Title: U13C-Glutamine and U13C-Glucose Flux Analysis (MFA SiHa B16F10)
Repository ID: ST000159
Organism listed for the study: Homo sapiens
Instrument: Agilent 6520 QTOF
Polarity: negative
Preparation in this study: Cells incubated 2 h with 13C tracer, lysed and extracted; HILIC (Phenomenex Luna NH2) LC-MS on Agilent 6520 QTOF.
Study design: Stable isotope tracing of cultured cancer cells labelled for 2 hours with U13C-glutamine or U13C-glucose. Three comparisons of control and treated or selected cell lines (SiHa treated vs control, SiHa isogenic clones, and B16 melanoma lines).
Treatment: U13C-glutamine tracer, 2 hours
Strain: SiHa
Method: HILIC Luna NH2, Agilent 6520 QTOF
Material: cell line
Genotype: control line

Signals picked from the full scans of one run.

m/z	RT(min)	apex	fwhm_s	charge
398.853	17.05	1.2e3	25	-
250.864	17.05	1.1e3	9	-
476.828	17.05	1.0e3	19	-
338.891	17.07	2.9e3	21	-
265.148	17.07	2.7e3	59	1
314.881	17.07	2.3e3	9	-
296.874	17.07	1.6e3	7	-
177.032	17.07	1.2e3	6	-
351.852	17.07	1.1e3	13	-
178.974	17.07	1.0e3	12	-
354.851	17.09	2.1e3	15	-
412.820	17.09	1.8e3	5	-
118.954	17.09	1.5e3	22	-
260.913	17.09	1.1e3	13	-
368.838	17.10	1.8e3	11	-
193.055	17.10	1.5e3	59	-
276.881	17.10	1.3e3	22	-
448.785	17.10	1.0e3	14	-
332.848	17.12	2.5e3	23	-
275.095	17.12	2.1e3	8	-
230.913	17.12	2.1e3	28	-
452.801	17.12	1.0e3	12	-
247.055	17.14	2.9e3	10	-
392.828	17.14	1.8e3	9	-
261.074	17.14	1.7e3	9	-
410.812	17.14	1.5e3	30	-
232.850	17.14	1.0e3	6	-
310.828	17.15	2.1e3	20	-
229.046	17.15	1.4e3	8	-
137.935	17.15	1.3e3	23	-
346.847	17.15	1.2e3	8	-
332.852	17.17	2.3e3	13	-
328.834	17.17	1.3e3	33	-
370.844	17.19	1.7e3	9	-
412.817	17.19	1.4e3	29	1
273.028	17.19	1.3e3	15	-
406.809	17.19	1.3e3	28	-
384.802	17.19	1.0e3	5	-
330.883	17.20	2.2e3	11	-
212.906	17.22	3.1e3	18	-
